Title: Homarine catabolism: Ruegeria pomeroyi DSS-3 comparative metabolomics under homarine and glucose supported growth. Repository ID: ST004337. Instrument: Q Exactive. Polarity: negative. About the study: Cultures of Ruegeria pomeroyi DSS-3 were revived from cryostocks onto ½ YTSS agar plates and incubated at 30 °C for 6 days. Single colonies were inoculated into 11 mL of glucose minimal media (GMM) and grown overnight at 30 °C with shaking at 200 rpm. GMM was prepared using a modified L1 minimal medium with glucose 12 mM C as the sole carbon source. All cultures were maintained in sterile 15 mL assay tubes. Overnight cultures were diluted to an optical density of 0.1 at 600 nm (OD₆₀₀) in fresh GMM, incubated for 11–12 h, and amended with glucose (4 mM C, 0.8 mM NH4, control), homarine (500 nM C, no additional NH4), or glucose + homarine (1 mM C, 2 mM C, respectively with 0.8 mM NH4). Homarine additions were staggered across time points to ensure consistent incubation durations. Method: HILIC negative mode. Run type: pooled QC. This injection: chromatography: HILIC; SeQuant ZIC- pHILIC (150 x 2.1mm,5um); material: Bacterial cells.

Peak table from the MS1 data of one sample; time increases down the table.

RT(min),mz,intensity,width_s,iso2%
14.15,152.0455,1.5e5,5,-
14.15,160.0507,1.5e5,3,-
14.15,99.0187,1.5e5,6,-
14.15,67.0288,1.3e5,5,-
14.15,187.0617,1.2e5,7,-
14.15,172.0619,1.2e5,7,-
14.15,149.0458,1.1e5,4,-
14.15,173.0460,1.0e5,4,-
14.15,198.0778,9.3e4,4,-
14.15,166.0612,9.0e4,4,-
14.15,135.0553,7.9e4,7,-
14.15,133.0589,7.3e4,8,-
14.15,129.0294,6.9e4,4,-
14.15,216.0886,6.9e4,6,-
14.15,147.0299,6.2e4,7,-
14.15,188.0569,6.0e4,9,-
14.15,174.0663,5.7e4,6,-
14.15,78.9577,4.0e4,17,-
14.17,138.9695,3.6e5,11,-
14.17,118.0398,2.8e5,6,-
14.17,142.9721,2.1e5,8,-
14.17,667.0647,2.0e5,7,-
14.17,333.0286,1.1e5,7,-
14.17,284.2675,9.9e4,7,-
14.17,61.0165,9.5e4,7,-
14.20,305.0684,3.3e5,16,-
14.20,238.9443,2.3e5,5,-
14.20,205.1591,2.1e5,7,-
14.23,152.9166,3.7e5,19,-
14.25,96.7131,2.6e5,5,-
14.27,314.8761,3.4e5,11,-
14.28,95.9789,3.5e5,101,-
14.28,213.0727,2.5e5,11,-
14.30,123.7459,2.6e5,7,-
14.30,215.0736,2.0e5,10,-
14.31,227.1067,3.3e5,10,-
14.31,158.0073,3.0e5,15,-
14.31,115.0752,2.0e5,22,-
14.31,123.7015,1.9e5,8,-
14.33,114.0184,3.0e5,8,-
14.33,236.8833,2.3e5,17,-
14.34,198.9182,2.4e5,9,-
14.38,256.2362,1.5e5,11,-
14.41,73.0282,2.0e5,10,-
14.44,117.0181,2.8e5,18,-
14.44,101.0594,1.7e5,6,-
14.49,264.9425,1.8e5,4,-
14.50,154.9645,2.6e5,8,-
14.50,156.9713,7.8e4,5,-
14.50,84.0271,4.1e4,17,-
14.52,270.9253,2.6e5,4,-
14.52,252.9145,2.2e5,4,-
14.52,98.9478,1.7e5,162,-
14.52,118.0398,1.7e5,8,-
14.52,146.0712,1.0e5,9,-
14.52,133.0131,1.0e5,22,-
14.52,78.9577,9.2e4,19,-
14.52,166.9742,8.4e4,5,-
14.52,138.9837,4.6e4,6,-
14.54,238.8785,6.1e4,12,-
14.54,174.0664,4.4e4,5,-
14.54,95.9749,4.2e4,9,-
14.54,78.9656,3.3e4,27,-
14.57,237.1242,7.8e4,24,-
14.57,123.9009,5.3e4,37,-
14.59,234.9225,4.2e4,18,-
14.60,210.9076,3.9e4,10,-
14.62,176.9317,1.1e5,31,-
14.63,61.0159,4.1e4,6,-
14.63,61.0268,3.4e4,13,-
14.65,129.0545,3.9e4,33,-
14.67,154.9464,1.7e5,191,-
14.67,158.9335,5.9e4,19,-
14.68,191.0190,1.3e5,18,-
14.72,205.0725,4.9e4,13,-
14.72,212.9886,3.7e4,18,-
14.73,192.9096,4.2e4,21,-
14.75,173.0083,8.0e4,13,-
14.76,189.0399,6.0e4,11,-
14.76,242.9041,4.4e4,30,-
14.78,122.9664,3.4e4,25,-
14.80,227.2012,3.5e4,14,-
14.81,129.0182,3.8e4,16,-
14.83,96.9684,2.2e5,112,-
14.83,61.0029,5.4e4,14,-
14.83,98.9650,3.4e4,10,-
14.88,135.0665,4.2e4,22,-
14.88,256.9466,3.3e4,13,-
14.89,140.9645,1.3e5,20,-
14.89,194.9300,4.3e4,58,-
14.93,235.1210,5.7e4,33,-
14.93,132.0192,3.3e4,20,-
14.93,176.0821,3.3e4,17,-
14.94,175.0240,1.5e5,11,-
14.94,116.0242,1.1e5,10,-
14.94,173.9566,7.1e4,45,-
14.94,137.0458,4.6e4,8,-
14.94,179.0566,4.6e4,26,-
14.94,199.0618,4.5e4,8,-
14.94,151.0615,4.4e4,8,-
14.94,149.0540,3.6e4,23,-
14.96,90.0085,1.1e5,5,-
14.96,133.0396,7.2e4,16,-
14.96,243.0997,5.5e4,13,-
14.98,144.9744,3.6e4,35,-
15.01,174.9735,3.6e4,10,-
15.04,158.0350,4.4e4,18,-
15.05,61.0258,4.2e4,48,-
15.09,242.8727,6.3e4,19,-
15.09,136.9485,3.9e4,24,-
15.10,234.8717,1.2e5,21,-
15.10,61.0148,5.7e4,23,-
15.12,162.8925,6.5e4,22,-
15.14,238.8697,1.1e5,20,-
15.18,236.8700,5.9e4,29,-
15.20,240.8704,1.8e5,21,-
15.20,237.8708,1.1e5,25,-
15.20,61.0043,4.2e4,27,-
15.21,214.0812,9.7e4,12,-
15.21,156.8939,4.8e4,16,-
15.21,159.8929,4.7e4,17,-
15.23,112.9843,2.5e5,5,-
15.23,239.8709,6.7e4,21,-
15.25,222.9146,3.6e4,26,-
15.26,89.0231,5.6e4,12,-
15.26,160.8917,5.0e4,19,-
15.26,107.0369,4.0e4,34,-
15.28,151.0615,4.5e4,55,-
15.28,61.0269,3.5e4,37,-
15.29,108.0554,9.6e4,9,-
15.29,132.0192,4.5e4,30,-
15.29,148.0617,4.1e4,11,-
15.29,169.0510,3.8e4,47,-
15.29,95.0601,3.5e4,49,-
15.31,89.0132,4.8e4,23,-
15.31,272.8833,3.8e4,6,-
15.34,162.0299,4.1e4,11,-
15.34,101.0343,3.8e4,56,-
15.37,213.0887,4.9e4,15,-
15.37,255.0997,3.9e4,10,-
15.37,196.0621,3.6e4,36,-
15.39,66.0085,2.5e5,9,-
15.39,65.9972,2.3e5,24,-
15.39,108.0190,1.9e5,12,-
15.39,152.0455,1.3e5,7,-
15.39,69.0081,1.1e5,18,-
15.39,134.0712,1.1e5,10,-
15.39,76.0027,6.9e4,12,-
15.39,94.0034,6.8e4,24,-
15.39,76.9867,5.7e4,19,-
15.39,94.0398,4.5e4,11,-
15.39,112.0392,4.2e4,15,-
15.39,207.0882,3.8e4,12,-
15.39,71.0125,3.7e4,16,-
15.39,141.0659,3.6e4,29,-
15.39,119.0351,3.6e4,9,-
15.39,176.0456,3.5e4,25,-
15.40,148.9608,1.4e5,58,-
15.48,157.0112,3.6e4,23,-
15.48,143.9145,3.5e4,40,-
15.50,243.0997,3.7e4,17,-
15.50,115.0136,3.5e4,26,-
15.50,82.0478,3.3e4,35,-
15.51,176.0820,4.4e4,20,-
15.51,211.0732,4.1e4,17,-
15.51,232.0835,3.8e4,16,-
15.51,227.0916,3.7e4,29,-
15.53,61.0038,4.3e4,7,-
15.53,142.9620,3.4e4,28,-
15.53,135.0189,3.3e4,31,-
15.61,255.0998,3.5e4,19,-
15.63,214.0811,8.5e4,28,-
15.63,146.0237,3.4e4,25,-
15.64,225.0889,6.8e4,26,-
15.64,137.0538,4.3e4,9,-
15.64,164.0650,3.8e4,22,-
15.66,201.0774,7.9e4,22,-
15.66,230.1044,5.0e4,47,-
15.66,158.0714,4.8e4,34,-
15.66,199.0618,3.8e4,26,-
15.66,172.0700,3.4e4,14,-
15.67,194.9299,3.5e4,5,-
15.69,135.0553,8.6e4,27,-
15.69,100.0027,6.9e4,11,-
15.69,196.0621,5.3e4,22,-
15.69,72.9918,5.2e4,42,-
15.69,151.0502,4.7e4,55,-
15.69,243.0997,4.3e4,24,-
15.69,159.0301,4.0e4,27,-
15.69,229.0839,3.9e4,6,-
15.69,199.0733,3.9e4,5,-
15.69,242.1042,3.6e4,12,-
15.69,239.1048,3.5e4,20,-
15.69,126.0297,3.4e4,7,-
15.71,198.0779,1.1e5,13,-
15.71,79.0289,3.6e4,10,-
15.71,322.9184,3.6e4,56,-
15.72,211.0732,4.3e4,18,-
15.72,237.0891,4.2e4,40,-
15.72,115.0137,3.6e4,11,-
